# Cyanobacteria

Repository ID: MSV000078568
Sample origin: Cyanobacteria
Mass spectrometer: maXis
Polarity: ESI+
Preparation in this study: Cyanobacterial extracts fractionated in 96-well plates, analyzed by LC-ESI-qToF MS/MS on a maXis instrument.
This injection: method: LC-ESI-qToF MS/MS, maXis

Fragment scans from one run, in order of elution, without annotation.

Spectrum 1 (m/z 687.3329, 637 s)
	(483.214 9%)
	(509.193 23%)
	(510.200 16%)
	(511.202 8%)
	(514.236 6%)
	(527.206 100%)
	(528.209 27%)
	(529.207 8%)
	(541.218 12%)
	(542.229 68%)
	(543.229 21%)
	(559.274 13%)
	(560.276 9%)
	(581.259 10%)
	(595.226 8%)
	(599.263 23%)
	(600.271 7%)
	(609.248 8%)
	(612.270 6%)
	(619.291 9%)
	(641.274 32%)
	(642.282 68%)
	(643.286 84%)
	(644.289 23%)
	(656.296 9%)
	(683.450 8%)
	(684.441 9%)
	(685.445 6%)

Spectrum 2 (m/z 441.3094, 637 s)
	(129.986 49%)
	(152.053 55%)
	(171.004 54%)
	(187.157 52%)
	(190.075 49%)
	(215.161 49%)
	(218.248 56%)
	(243.116 55%)
	(255.990 46%)
	(257.297 50%)
	(270.321 58%)
	(271.156 54%)
	(298.337 56%)
	(313.172 43%)
	(315.155 100%)
	(316.160 45%)
	(329.281 62%)
	(390.954 44%)
	(394.340 51%)
	(399.246 50%)
	(403.251 43%)
	(421.392 45%)
	(438.256 51%)
	(438.514 54%)
	(438.789 49%)
	(439.202 48%)
	(439.260 99%)
	(439.303 49%)

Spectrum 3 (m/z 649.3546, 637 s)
	(226.951 89%)
	(231.084 37%)
	(231.147 39%)
	(249.150 39%)
	(252.868 44%)
	(263.157 46%)
	(292.245 36%)
	(317.185 62%)
	(321.237 52%)
	(333.200 100%)
	(334.209 37%)
	(393.250 41%)
	(459.306 40%)
	(460.219 45%)
	(461.224 55%)
	(473.254 49%)
	(547.266 37%)
	(575.299 96%)
	(576.298 89%)
	(577.323 46%)
	(578.304 55%)
	(621.306 49%)
	(635.329 43%)
	(636.324 52%)
	(645.844 37%)
	(646.454 39%)
	(647.404 55%)
	(647.459 94%)

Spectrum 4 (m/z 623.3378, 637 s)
	(201.074 15%)
	(233.162 13%)
	(421.241 13%)
	(422.245 25%)
	(449.225 15%)
	(456.343 13%)
	(476.225 27%)
	(477.218 15%)
	(492.146 13%)
	(503.240 18%)
	(521.275 16%)
	(549.291 59%)
	(550.281 48%)
	(551.270 14%)
	(567.297 13%)
	(577.279 100%)
	(578.284 45%)
	(579.292 18%)
	(595.326 23%)
	(619.392 13%)
	(620.428 28%)
	(620.909 18%)
	(621.218 18%)
	(621.301 26%)
	(621.335 20%)
	(621.404 16%)
	(621.442 17%)
	(621.488 23%)

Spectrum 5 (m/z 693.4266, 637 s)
	(133.105 25%)
	(174.095 23%)
	(226.953 30%)
	(238.928 23%)
	(248.152 52%)
	(278.103 43%)
	(278.189 22%)
	(284.126 31%)
	(311.298 35%)
	(312.293 32%)
	(313.208 24%)
	(318.101 24%)
	(368.246 29%)
	(393.194 100%)
	(420.896 30%)
	(439.185 24%)
	(440.178 39%)
	(441.189 25%)
	(454.200 22%)
	(488.873 27%)
	(628.689 23%)
	(649.522 27%)
	(689.328 100%)
	(690.324 36%)
	(690.451 29%)
	(690.509 45%)
	(691.349 22%)
	(691.475 29%)

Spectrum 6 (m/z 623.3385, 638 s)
	(147.962 20%)
	(174.095 26%)
	(348.817 20%)
	(407.219 24%)
	(421.240 28%)
	(450.229 21%)
	(451.251 21%)
	(476.212 75%)
	(478.257 28%)
	(491.156 20%)
	(503.243 32%)
	(541.277 22%)
	(549.284 41%)
	(550.280 35%)
	(566.299 23%)
	(577.277 100%)
	(578.290 42%)
	(579.294 23%)
	(580.320 22%)
	(595.332 26%)
	(596.327 22%)
	(619.416 20%)
	(620.207 31%)
	(620.427 38%)
	(620.905 37%)
	(621.309 26%)
	(621.405 26%)
	(621.470 43%)

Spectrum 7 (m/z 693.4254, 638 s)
	(151.115 20%)
	(179.062 36%)
	(226.955 34%)
	(270.126 26%)
	(272.126 23%)
	(277.144 21%)
	(277.174 20%)
	(278.100 46%)
	(299.151 22%)
	(299.175 20%)
	(311.303 35%)
	(318.092 28%)
	(320.092 22%)
	(339.198 21%)
	(393.203 100%)
	(417.197 27%)
	(439.187 40%)
	(440.186 34%)
	(512.582 25%)
	(544.217 33%)
	(553.251 24%)
	(689.316 54%)
	(690.326 71%)
	(690.428 32%)
	(690.480 30%)
	(690.758 25%)
	(691.448 22%)
	(691.799 24%)

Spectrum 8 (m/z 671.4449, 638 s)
	(97.102 10%)
	(158.964 14%)
	(172.025 10%)
	(226.958 13%)
	(244.111 16%)
	(263.158 20%)
	(278.103 72%)
	(279.106 25%)
	(280.105 23%)
	(283.260 15%)
	(295.141 11%)
	(355.072 10%)
	(385.231 27%)
	(386.229 19%)
	(417.204 100%)
	(418.206 21%)
	(419.215 17%)
	(451.274 10%)
	(504.261 11%)
	(559.365 14%)
	(622.404 12%)
	(622.448 18%)
	(625.513 11%)
	(667.595 10%)
	(668.326 14%)
	(668.614 14%)
	(669.470 16%)
	(669.617 12%)

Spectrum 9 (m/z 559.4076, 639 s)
	(123.120 14%)
	(142.083 14%)
	(151.132 16%)
	(193.092 14%)
	(216.936 16%)
	(226.956 19%)
	(393.234 16%)
	(420.227 31%)
	(432.243 17%)
	(433.203 30%)
	(433.240 15%)
	(434.239 16%)
	(435.254 36%)
	(447.221 72%)
	(461.232 61%)
	(462.236 19%)
	(481.425 19%)
	(489.268 13%)
	(505.261 21%)
	(507.265 40%)
	(508.312 15%)
	(517.257 30%)
	(534.255 46%)
	(535.292 100%)
	(535.363 15%)
	(536.310 16%)
	(557.255 22%)
	(557.448 35%)

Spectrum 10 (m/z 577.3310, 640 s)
	(166.093 22%)
	(247.076 17%)
	(298.907 15%)
	(441.292 73%)
	(447.215 51%)
	(448.225 25%)
	(449.260 35%)
	(450.263 16%)
	(461.230 48%)
	(462.237 22%)
	(505.224 15%)
	(505.395 21%)
	(520.241 20%)
	(521.281 29%)
	(531.270 36%)
	(533.253 18%)
	(547.244 23%)
	(548.280 86%)
	(549.280 86%)
	(549.316 100%)
	(550.291 25%)
	(550.320 37%)
	(551.298 22%)
	(557.484 15%)
	(562.294 35%)
	(563.290 25%)
	(575.366 22%)
	(575.419 20%)

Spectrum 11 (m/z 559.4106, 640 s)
	(130.160 29%)
	(135.002 23%)
	(135.084 26%)
	(161.096 23%)
	(233.083 27%)
	(270.981 23%)
	(356.201 26%)
	(358.141 25%)
	(393.217 24%)
	(420.223 25%)
	(426.219 25%)
	(433.195 37%)
	(433.238 27%)
	(434.252 38%)
	(435.249 63%)
	(447.212 51%)
	(461.227 41%)
	(462.241 23%)
	(474.241 24%)
	(506.223 24%)
	(507.268 34%)
	(527.329 26%)
	(530.976 24%)
	(534.269 58%)
	(535.269 100%)
	(557.257 26%)
	(557.435 37%)
	(557.583 29%)

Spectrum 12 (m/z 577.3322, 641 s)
	(158.964 13%)
	(420.226 15%)
	(441.300 33%)
	(442.307 13%)
	(447.221 55%)
	(448.226 24%)
	(448.269 12%)
	(449.265 14%)
	(461.233 39%)
	(462.240 25%)
	(475.259 17%)
	(476.250 14%)
	(493.117 14%)
	(507.382 12%)
	(520.252 16%)
	(522.255 13%)
	(548.281 100%)
	(549.310 80%)
	(550.286 26%)
	(550.331 22%)
	(551.292 13%)
	(562.296 61%)
	(563.294 17%)
	(564.296 13%)
	(573.422 12%)
	(575.277 16%)
	(575.398 23%)
	(575.417 23%)

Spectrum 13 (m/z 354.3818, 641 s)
	(102.089 28%)
	(105.070 35%)
	(111.082 22%)
	(114.094 31%)
	(122.902 26%)
	(135.133 28%)
	(183.221 24%)
	(194.203 23%)
	(217.072 24%)
	(247.066 24%)
	(268.305 22%)
	(284.295 100%)
	(285.294 28%)
	(291.210 26%)
	(311.208 25%)
	(312.340 22%)
	(340.113 21%)
	(343.211 38%)
	(352.365 24%)

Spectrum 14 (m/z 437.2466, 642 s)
	(168.056 67%)
	(210.117 60%)
	(245.180 60%)
	(248.117 100%)
	(268.135 62%)
	(285.064 65%)
	(301.198 52%)
	(311.208 60%)
	(315.173 88%)
	(319.212 60%)
	(321.042 97%)
	(330.282 62%)
	(331.900 65%)
	(371.174 48%)
	(372.152 78%)
	(377.320 64%)
	(380.138 71%)
	(388.849 69%)
	(389.320 69%)
	(417.260 69%)
	(434.227 90%)
	(434.355 53%)
	(435.243 95%)
	(435.302 50%)
	(435.364 72%)

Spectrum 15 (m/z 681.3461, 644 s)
	(108.084 13%)
	(137.098 13%)
	(429.259 16%)
	(442.305 16%)
	(462.247 20%)
	(503.239 35%)
	(504.232 20%)
	(538.254 14%)
	(549.287 29%)
	(550.278 22%)
	(559.268 24%)
	(561.282 16%)
	(575.268 18%)
	(593.275 100%)
	(594.286 86%)
	(595.276 29%)
	(602.372 15%)
	(611.424 15%)
	(621.306 16%)
	(633.299 27%)
	(634.317 26%)
	(635.316 24%)
	(636.309 16%)
	(677.447 16%)
	(677.525 28%)
	(678.492 29%)
	(679.435 20%)
	(679.654 17%)

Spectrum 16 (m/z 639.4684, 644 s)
	(137.040 30%)
	(138.039 32%)
	(150.031 47%)
	(155.113 32%)
	(200.172 39%)
	(225.119 39%)
	(236.146 30%)
	(246.131 100%)
	(263.154 55%)
	(264.145 72%)
	(271.080 31%)
	(279.241 30%)
	(283.272 75%)
	(285.247 30%)
	(373.249 32%)
	(421.240 38%)
	(447.907 38%)
	(501.370 33%)
	(504.922 32%)
	(515.331 41%)
	(597.395 32%)
	(606.406 32%)
	(606.843 30%)
	(607.387 32%)
	(628.872 31%)
	(636.328 85%)
	(637.334 70%)
	(637.459 32%)

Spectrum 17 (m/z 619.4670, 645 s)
	(121.071 30%)
	(151.122 27%)
	(159.110 30%)
	(181.053 29%)
	(211.051 26%)
	(233.153 65%)
	(234.162 44%)
	(268.267 28%)
	(283.121 30%)
	(287.118 30%)
	(309.238 28%)
	(316.196 27%)
	(333.189 28%)
	(340.170 28%)
	(367.299 28%)
	(393.253 29%)
	(405.263 60%)
	(406.262 45%)
	(433.193 28%)
	(447.316 35%)
	(495.326 29%)
	(503.374 38%)
	(549.271 35%)
	(555.410 27%)
	(559.290 32%)
	(615.422 41%)
	(616.449 34%)
	(617.436 100%)

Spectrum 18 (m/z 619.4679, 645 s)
	(130.154 20%)
	(132.083 19%)
	(150.125 41%)
	(158.960 35%)
	(217.115 21%)
	(226.955 20%)
	(233.156 56%)
	(267.125 21%)
	(309.196 23%)
	(350.217 24%)
	(405.262 30%)
	(406.274 27%)
	(407.291 26%)
	(449.311 24%)
	(449.898 24%)
	(462.335 22%)
	(475.336 26%)
	(481.262 24%)
	(484.328 21%)
	(504.368 38%)
	(545.383 24%)
	(549.298 47%)
	(577.272 28%)
	(595.329 33%)
	(601.429 44%)
	(616.443 35%)
	(617.335 26%)
	(617.434 100%)

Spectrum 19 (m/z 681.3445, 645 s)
	(155.091 15%)
	(209.048 16%)
	(265.141 21%)
	(281.139 15%)
	(289.246 16%)
	(293.171 22%)
	(321.288 15%)
	(357.277 20%)
	(429.261 28%)
	(442.887 17%)
	(480.246 15%)
	(503.245 23%)
	(505.275 18%)
	(534.242 15%)
	(547.283 15%)
	(549.282 29%)
	(551.289 22%)
	(559.266 28%)
	(587.270 15%)
	(593.274 100%)
	(593.338 17%)
	(594.282 31%)
	(595.282 17%)
	(633.305 29%)
	(634.319 18%)
	(677.493 20%)
	(678.522 20%)
	(679.445 22%)

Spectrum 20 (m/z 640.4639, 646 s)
	(125.108 45%)
	(223.133 36%)
	(228.020 84%)
	(228.171 39%)
	(246.133 96%)
	(255.252 65%)
	(263.166 52%)
	(264.150 55%)
	(279.223 43%)
	(281.245 45%)
	(283.262 100%)
	(284.264 44%)
	(371.260 36%)
	(386.217 53%)
	(439.174 41%)
	(444.366 37%)
	(471.107 38%)
	(475.290 55%)
	(495.433 43%)
	(499.375 59%)
	(500.374 55%)
	(550.784 40%)
	(611.290 41%)
	(637.091 47%)
	(637.441 81%)
	(638.347 46%)
	(638.389 37%)
	(638.433 49%)

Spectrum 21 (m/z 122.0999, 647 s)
	(59.998 6%)
	(79.095 10%)
	(91.050 6%)
	(92.051 7%)
	(103.957 7%)
	(106.065 24%)
	(107.072 29%)
	(108.062 5%)
	(108.080 8%)
	(120.082 7%)
	(122.097 100%)

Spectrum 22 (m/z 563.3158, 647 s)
	(109.102 7%)
	(158.968 8%)
	(201.173 7%)
	(226.950 13%)
	(231.093 7%)
	(309.186 7%)
	(358.274 7%)
	(362.926 16%)
	(430.916 7%)
	(433.217 12%)
	(434.234 11%)
	(435.252 32%)
	(436.255 9%)
	(447.218 11%)
	(461.238 17%)
	(462.253 12%)
	(475.241 9%)
	(475.321 7%)
	(489.341 7%)
	(517.251 10%)
	(534.263 8%)
	(535.286 22%)
	(535.299 23%)
	(536.287 10%)
	(561.287 17%)
	(561.299 11%)
	(561.321 22%)
	(561.414 100%)

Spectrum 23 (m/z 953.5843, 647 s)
	(226.959 97%)
	(243.156 66%)
	(456.237 63%)
	(457.181 66%)
	(482.237 80%)
	(525.255 71%)
	(536.378 62%)
	(537.252 64%)
	(539.266 92%)
	(552.243 63%)
	(553.289 73%)
	(569.289 89%)
	(574.210 65%)
	(580.242 66%)
	(583.251 80%)
	(584.266 92%)
	(612.295 80%)
	(613.299 68%)
	(625.292 60%)
	(628.220 72%)
	(638.274 72%)
	(643.278 79%)
	(651.880 85%)
	(656.277 99%)
	(657.294 66%)
	(668.708 64%)
	(685.310 100%)
	(937.559 65%)

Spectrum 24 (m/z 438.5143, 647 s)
	(137.098 76%)
	(138.039 69%)
	(139.006 79%)
	(167.031 71%)
	(179.102 64%)
	(186.227 74%)
	(188.081 67%)
	(195.205 100%)
	(200.209 81%)
	(214.129 86%)
	(214.252 67%)
	(216.922 60%)
	(221.084 69%)
	(224.046 88%)
	(232.059 88%)
	(243.289 91%)
	(251.128 90%)
	(278.109 84%)
	(279.109 60%)
	(295.140 64%)
	(301.175 66%)
	(302.997 84%)
	(315.151 90%)
	(371.153 72%)
	(371.813 76%)
	(435.701 67%)
	(435.757 71%)
	(436.338 67%)

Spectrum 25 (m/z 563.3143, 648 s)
	(130.153 13%)
	(155.090 11%)
	(165.141 9%)
	(226.949 10%)
	(235.147 8%)
	(285.236 10%)
	(362.922 17%)
	(414.302 9%)
	(419.280 14%)
	(420.223 9%)
	(433.201 13%)
	(434.253 15%)
	(435.246 40%)
	(447.218 29%)
	(448.219 11%)
	(461.233 24%)
	(507.278 16%)
	(508.297 9%)
	(533.353 12%)
	(535.275 24%)
	(536.305 14%)
	(537.309 11%)
	(545.487 11%)
	(549.280 11%)
	(560.440 13%)
	(561.135 9%)
	(561.271 21%)
	(561.409 100%)

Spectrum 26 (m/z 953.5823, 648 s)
	(170.065 42%)
	(185.120 39%)
	(229.007 40%)
	(242.938 74%)
	(253.155 42%)
	(287.165 47%)
	(310.063 42%)
	(482.219 66%)
	(498.906 39%)
	(509.213 40%)
	(522.361 42%)
	(525.249 42%)
	(538.235 39%)
	(554.292 52%)
	(569.249 55%)
	(570.245 46%)
	(582.249 44%)
	(597.277 100%)
	(608.823 51%)
	(613.299 85%)
	(638.289 41%)
	(642.368 46%)
	(656.282 81%)
	(658.273 48%)
	(684.739 40%)
	(685.268 47%)
	(754.365 40%)
	(936.539 42%)

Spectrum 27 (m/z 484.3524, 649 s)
	(107.091 6%)
	(175.014 7%)
	(188.110 7%)
	(196.164 6%)
	(206.042 44%)
	(213.102 6%)
	(229.146 6%)
	(266.056 6%)
	(297.152 7%)
	(298.095 5%)
	(307.236 6%)
	(315.153 12%)
	(327.207 6%)
	(398.712 6%)
	(415.331 6%)
	(423.361 7%)
	(441.297 100%)
	(441.856 6%)
	(442.302 27%)
	(443.299 9%)
	(481.197 6%)
	(481.257 12%)
	(481.363 8%)
	(481.554 28%)
	(482.259 9%)
	(482.279 14%)
	(482.364 6%)
	(482.546 10%)

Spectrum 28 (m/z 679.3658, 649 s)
	(184.896 11%)
	(225.128 11%)
	(265.142 18%)
	(293.172 18%)
	(319.114 10%)
	(349.245 15%)
	(441.297 15%)
	(442.316 10%)
	(453.155 12%)
	(474.229 13%)
	(503.232 15%)
	(503.265 12%)
	(519.419 10%)
	(549.294 24%)
	(550.286 20%)
	(559.269 100%)
	(560.269 74%)
	(561.278 16%)
	(562.279 12%)
	(577.274 12%)
	(587.263 36%)
	(588.270 21%)
	(613.358 15%)
	(633.311 22%)
	(676.326 15%)
	(677.374 12%)
	(677.466 22%)
	(677.516 16%)

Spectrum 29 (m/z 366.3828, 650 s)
	(95.064 11%)
	(122.096 8%)
	(130.165 17%)
	(147.121 11%)
	(159.115 8%)
	(189.162 9%)
	(199.985 12%)
	(203.982 9%)
	(229.050 8%)
	(235.242 11%)
	(252.878 7%)
	(274.168 12%)
	(284.295 100%)
	(285.299 42%)
	(300.971 8%)
	(308.241 9%)
	(321.265 9%)
	(336.235 10%)
	(347.181 13%)
	(348.372 11%)
	(359.234 12%)
	(363.288 12%)
	(364.210 9%)

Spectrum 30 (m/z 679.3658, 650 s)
	(124.086 8%)
	(205.205 11%)
	(265.136 19%)
	(293.173 16%)
	(399.150 9%)
	(435.302 8%)
	(485.237 10%)
	(486.282 9%)
	(499.212 11%)
	(522.312 9%)
	(549.283 33%)
	(550.279 13%)
	(559.273 100%)
	(560.274 17%)
	(561.273 8%)
	(576.263 14%)
	(577.268 12%)
	(578.286 11%)
	(587.260 13%)
	(588.245 9%)
	(588.284 13%)
	(633.307 11%)
	(634.304 11%)
	(635.307 11%)
	(676.370 10%)
	(676.829 10%)
	(677.395 11%)
	(677.501 16%)

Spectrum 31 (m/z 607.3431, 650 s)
	(150.125 17%)
	(187.067 12%)
	(193.124 14%)
	(237.141 11%)
	(274.995 12%)
	(283.275 12%)
	(447.216 33%)
	(449.224 15%)
	(460.224 20%)
	(461.232 28%)
	(462.248 22%)
	(462.414 11%)
	(473.230 15%)
	(475.232 12%)
	(533.254 15%)
	(534.260 16%)
	(550.274 15%)
	(551.287 22%)
	(561.286 100%)
	(562.285 21%)
	(563.282 22%)
	(578.288 19%)
	(603.461 14%)
	(604.356 17%)
	(604.451 16%)
	(605.379 16%)
	(605.430 25%)
	(605.493 17%)

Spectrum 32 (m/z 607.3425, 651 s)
	(123.043 11%)
	(150.127 12%)
	(265.963 13%)
	(336.840 11%)
	(336.926 14%)
	(434.247 11%)
	(447.914 11%)
	(448.237 16%)
	(449.242 20%)
	(460.227 23%)
	(460.279 16%)
	(461.233 39%)
	(462.239 26%)
	(477.222 14%)
	(489.245 11%)
	(549.256 15%)
	(550.287 14%)
	(561.286 100%)
	(562.289 60%)
	(563.280 12%)
	(573.335 13%)
	(574.439 10%)
	(579.293 15%)
	(604.420 13%)
	(604.475 28%)
	(605.292 13%)
	(605.437 56%)
	(605.504 21%)

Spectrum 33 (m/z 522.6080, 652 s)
	(123.114 63%)
	(125.062 71%)
	(138.032 63%)
	(163.120 61%)
	(209.149 61%)
	(235.129 84%)
	(270.311 67%)
	(282.305 54%)
	(284.298 59%)
	(284.331 57%)
	(317.951 70%)
	(402.337 59%)
	(432.383 55%)
	(441.297 76%)
	(447.279 57%)
	(455.304 100%)
	(456.318 57%)
	(457.365 96%)
	(485.341 59%)
	(487.398 55%)
	(490.306 55%)
	(504.562 87%)
	(519.404 76%)
	(519.559 61%)
	(520.328 57%)
	(520.376 57%)
	(520.424 77%)
	(520.576 93%)

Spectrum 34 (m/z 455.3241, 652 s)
	(189.091 45%)
	(249.135 38%)
	(261.182 38%)
	(265.971 40%)
	(296.107 36%)
	(297.224 38%)
	(301.178 38%)
	(305.140 35%)
	(316.964 35%)
	(340.690 36%)
	(388.678 43%)
	(397.966 35%)
	(409.350 37%)
	(411.259 43%)
	(413.230 42%)
	(413.261 62%)
	(414.290 36%)
	(415.317 37%)
	(417.321 43%)
	(417.359 45%)
	(422.308 41%)
	(436.478 37%)
	(452.809 38%)
	(453.113 35%)
	(453.232 100%)
	(453.287 75%)
	(453.341 44%)
	(453.793 49%)

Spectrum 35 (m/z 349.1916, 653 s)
	(107.052 44%)
	(191.035 77%)
	(256.203 57%)
	(256.276 54%)
	(276.015 48%)
	(281.262 45%)
	(292.166 54%)
	(301.202 45%)
	(318.180 55%)
	(331.185 43%)
	(347.158 96%)
	(347.204 95%)
	(347.256 100%)

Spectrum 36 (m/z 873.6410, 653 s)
	(79.098 10%)
	(158.967 9%)
	(226.951 22%)
	(315.161 10%)
	(315.231 11%)
	(362.932 9%)
	(438.506 19%)
	(439.689 10%)
	(440.168 9%)
	(441.302 56%)
	(442.302 30%)
	(443.324 12%)
	(447.145 9%)
	(455.312 100%)
	(455.405 11%)
	(456.319 26%)
	(457.273 15%)
	(457.363 33%)
	(458.370 14%)
	(459.198 9%)
	(459.338 9%)
	(461.909 9%)
	(482.101 9%)
	(578.181 9%)
	(601.424 9%)
	(737.398 9%)
	(741.926 10%)
	(871.537 11%)

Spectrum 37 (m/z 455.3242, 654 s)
	(100.138 36%)
	(133.100 39%)
	(151.093 44%)
	(157.143 38%)
	(192.071 37%)
	(193.120 37%)
	(208.990 37%)
	(259.091 43%)
	(260.876 36%)
	(278.098 49%)
	(304.199 37%)
	(315.158 44%)
	(316.178 37%)
	(329.174 37%)
	(331.174 40%)
	(396.301 45%)
	(411.357 41%)
	(413.256 64%)
	(413.295 51%)
	(415.323 60%)
	(417.219 37%)
	(436.487 40%)
	(452.525 38%)
	(452.806 43%)
	(453.208 69%)
	(453.237 60%)
	(453.277 77%)
	(453.318 100%)

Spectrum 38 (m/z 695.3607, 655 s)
	(150.136 4%)
	(173.078 4%)
	(298.189 7%)
	(300.167 4%)
	(311.289 4%)
	(503.246 23%)
	(504.245 19%)
	(549.285 25%)
	(549.363 5%)
	(550.285 14%)
	(551.280 4%)
	(559.261 4%)
	(575.263 11%)
	(576.272 10%)
	(579.291 4%)
	(593.275 100%)
	(594.276 33%)
	(595.284 12%)
	(621.302 4%)
	(622.301 5%)
	(623.305 5%)
	(649.303 14%)
	(649.504 4%)
	(650.305 10%)
	(692.438 4%)
	(693.237 9%)
	(693.458 17%)
	(693.551 5%)

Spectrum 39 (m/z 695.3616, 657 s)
	(179.069 3%)
	(465.233 4%)
	(479.240 3%)
	(480.249 3%)
	(496.212 3%)
	(503.244 31%)
	(504.245 21%)
	(505.240 3%)
	(548.271 4%)
	(549.285 24%)
	(550.289 13%)
	(551.296 5%)
	(565.275 4%)
	(575.262 15%)
	(576.271 6%)
	(577.275 3%)
	(593.276 100%)
	(594.278 42%)
	(595.285 7%)
	(621.310 6%)
	(622.309 4%)
	(633.222 4%)
	(649.306 12%)
	(650.301 7%)
	(650.520 4%)
	(675.243 3%)
	(693.243 10%)
	(693.474 6%)

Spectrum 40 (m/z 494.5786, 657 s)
	(158.966 23%)
	(181.083 12%)
	(193.101 14%)
	(226.950 46%)
	(230.108 11%)
	(236.192 12%)
	(261.128 11%)
	(270.318 13%)
	(273.181 12%)
	(292.976 11%)
	(295.167 11%)
	(296.909 14%)
	(326.391 13%)
	(360.140 12%)
	(362.943 11%)
	(415.320 13%)
	(418.135 11%)
	(451.371 15%)
	(455.138 15%)
	(455.316 100%)
	(456.323 26%)
	(462.428 11%)
	(463.288 12%)
	(471.110 15%)
	(473.284 11%)
	(491.371 11%)
	(491.411 13%)
	(492.806 14%)

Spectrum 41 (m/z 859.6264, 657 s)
	(137.061 9%)
	(157.079 10%)
	(226.954 24%)
	(232.155 9%)
	(243.942 8%)
	(246.130 8%)
	(280.120 8%)
	(308.046 8%)
	(323.197 8%)
	(368.230 8%)
	(413.243 8%)
	(427.290 13%)
	(428.371 8%)
	(430.917 11%)
	(438.509 17%)
	(439.505 23%)
	(441.080 8%)
	(441.299 100%)
	(441.380 8%)
	(442.298 36%)
	(443.303 11%)
	(455.308 12%)
	(456.304 8%)
	(475.364 9%)
	(491.231 8%)
	(522.808 8%)
	(577.267 8%)
	(654.462 8%)

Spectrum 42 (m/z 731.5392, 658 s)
	(184.891 8%)
	(192.088 8%)
	(200.981 9%)
	(203.091 12%)
	(203.905 9%)
	(226.957 12%)
	(248.146 100%)
	(249.152 22%)
	(287.160 10%)
	(297.259 8%)
	(311.259 15%)
	(313.274 8%)
	(327.150 10%)
	(332.189 10%)
	(365.175 8%)
	(387.245 8%)
	(404.258 8%)
	(415.276 9%)
	(417.197 19%)
	(435.211 39%)
	(436.219 13%)
	(453.224 23%)
	(454.229 10%)
	(455.209 12%)
	(667.463 10%)
	(727.458 22%)
	(728.466 15%)
	(729.487 13%)

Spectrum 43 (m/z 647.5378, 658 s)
	(194.128 5%)
	(195.131 5%)
	(221.146 4%)
	(222.161 21%)
	(223.134 5%)
	(223.171 6%)
	(235.131 87%)
	(236.134 13%)
	(237.147 5%)
	(251.158 5%)
	(263.163 100%)
	(264.168 20%)
	(265.168 4%)
	(292.237 5%)
	(303.273 4%)
	(304.271 8%)
	(319.226 30%)
	(320.232 18%)
	(321.243 28%)
	(322.242 5%)
	(351.292 4%)
	(475.413 11%)
	(503.447 14%)
	(601.516 18%)
	(602.515 5%)
	(645.298 9%)
	(645.377 4%)
	(645.466 7%)

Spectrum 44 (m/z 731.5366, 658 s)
	(138.034 15%)
	(146.095 10%)
	(158.967 10%)
	(226.948 34%)
	(248.148 100%)
	(249.150 44%)
	(278.104 13%)
	(294.119 12%)
	(338.177 10%)
	(371.012 11%)
	(399.196 10%)
	(416.323 11%)
	(430.908 12%)
	(435.214 59%)
	(436.211 25%)
	(453.226 29%)
	(454.221 15%)
	(455.231 11%)
	(487.333 10%)
	(571.396 13%)
	(615.308 11%)
	(663.456 10%)
	(727.465 22%)
	(728.018 16%)
	(728.468 24%)
	(729.495 23%)
	(729.794 11%)
	(731.529 15%)

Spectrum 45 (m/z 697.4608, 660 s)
	(125.098 8%)
	(149.093 8%)
	(158.967 14%)
	(226.961 10%)
	(246.130 16%)
	(259.132 9%)
	(271.088 8%)
	(278.105 100%)
	(279.108 25%)
	(280.109 12%)
	(287.096 9%)
	(295.133 10%)
	(311.301 10%)
	(385.231 49%)
	(386.237 11%)
	(417.207 79%)
	(418.211 25%)
	(421.238 9%)
	(442.261 11%)
	(491.921 8%)
	(533.284 8%)
	(593.283 21%)
	(622.321 8%)
	(627.452 10%)
	(693.472 8%)
	(694.476 11%)
	(695.345 21%)
	(695.497 16%)

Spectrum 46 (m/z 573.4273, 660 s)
	(98.012 39%)
	(151.135 47%)
	(158.970 48%)
	(167.070 39%)
	(194.201 39%)
	(214.107 39%)
	(222.157 39%)
	(240.768 41%)
	(264.011 41%)
	(266.201 48%)
	(273.198 46%)
	(285.924 40%)
	(292.209 48%)
	(301.204 41%)
	(372.144 53%)
	(391.923 45%)
	(399.172 42%)
	(447.273 51%)
	(448.282 56%)
	(503.393 39%)
	(527.378 40%)
	(542.836 39%)
	(562.351 42%)
	(567.751 50%)
	(570.325 47%)
	(570.594 39%)
	(570.889 39%)
	(571.428 100%)

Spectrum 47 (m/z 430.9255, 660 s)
	(117.069 10%)
	(136.117 10%)
	(138.034 10%)
	(145.109 16%)
	(149.025 17%)
	(150.123 9%)
	(172.122 9%)
	(221.236 10%)
	(226.954 100%)
	(226.999 9%)
	(227.960 13%)
	(230.172 10%)
	(275.168 10%)
	(312.312 9%)
	(315.109 10%)
	(320.881 12%)
	(327.137 9%)
	(362.941 9%)
	(377.301 10%)
	(389.197 9%)
	(393.370 9%)
	(412.359 10%)
	(415.257 9%)
	(424.191 9%)
	(428.336 9%)
	(429.182 12%)
	(429.324 18%)
	(429.376 23%)

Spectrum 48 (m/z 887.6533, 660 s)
	(147.120 7%)
	(150.124 7%)
	(155.104 7%)
	(159.106 7%)
	(218.111 6%)
	(226.952 9%)
	(263.162 9%)
	(264.066 6%)
	(264.142 9%)
	(278.102 12%)
	(279.113 7%)
	(279.139 8%)
	(329.178 8%)
	(339.255 7%)
	(385.220 11%)
	(395.876 7%)
	(417.234 8%)
	(455.316 100%)
	(456.317 26%)
	(457.184 7%)
	(457.322 21%)
	(460.387 7%)
	(470.408 9%)
	(472.910 7%)
	(473.395 7%)
	(592.272 7%)
	(619.487 7%)
	(885.638 8%)

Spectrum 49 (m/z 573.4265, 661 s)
	(158.962 51%)
	(166.092 52%)
	(188.106 56%)
	(243.126 55%)
	(286.126 52%)
	(312.252 56%)
	(317.168 51%)
	(318.217 62%)
	(320.272 56%)
	(326.245 52%)
	(347.222 55%)
	(347.260 63%)
	(350.270 58%)
	(421.761 50%)
	(439.245 51%)
	(441.299 79%)
	(447.281 75%)
	(488.344 59%)
	(534.285 51%)
	(549.349 53%)
	(570.327 100%)
	(570.457 69%)
	(570.559 53%)
	(570.572 54%)
	(571.258 87%)
	(571.309 63%)
	(571.387 75%)
	(571.470 88%)

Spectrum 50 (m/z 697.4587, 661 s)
	(135.082 13%)
	(220.934 11%)
	(226.953 19%)
	(246.131 16%)
	(247.134 15%)
	(258.157 22%)
	(260.149 12%)
	(263.156 11%)
	(264.147 19%)
	(265.159 14%)
	(278.103 100%)
	(280.102 15%)
	(299.162 23%)
	(311.291 24%)
	(313.198 13%)
	(318.249 11%)
	(355.209 13%)
	(367.008 12%)
	(385.235 30%)
	(417.206 78%)
	(418.205 14%)
	(419.213 11%)
	(420.221 12%)
	(649.523 15%)
	(694.466 19%)
	(695.364 22%)
	(695.494 36%)
	(697.451 53%)

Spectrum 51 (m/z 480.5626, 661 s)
	(140.061 20%)
	(141.165 41%)
	(149.025 25%)
	(163.085 23%)
	(167.070 20%)
	(175.951 20%)
	(189.108 26%)
	(204.061 41%)
	(228.268 27%)
	(276.162 23%)
	(289.274 21%)
	(291.111 21%)
	(307.178 26%)
	(327.115 21%)
	(393.204 22%)
	(411.209 25%)
	(417.201 20%)
	(441.300 100%)
	(442.177 21%)
	(442.302 41%)
	(458.728 23%)
	(477.258 25%)
	(477.298 24%)
	(478.224 23%)
	(478.272 20%)
	(478.323 20%)
	(478.392 20%)
	(478.781 20%)
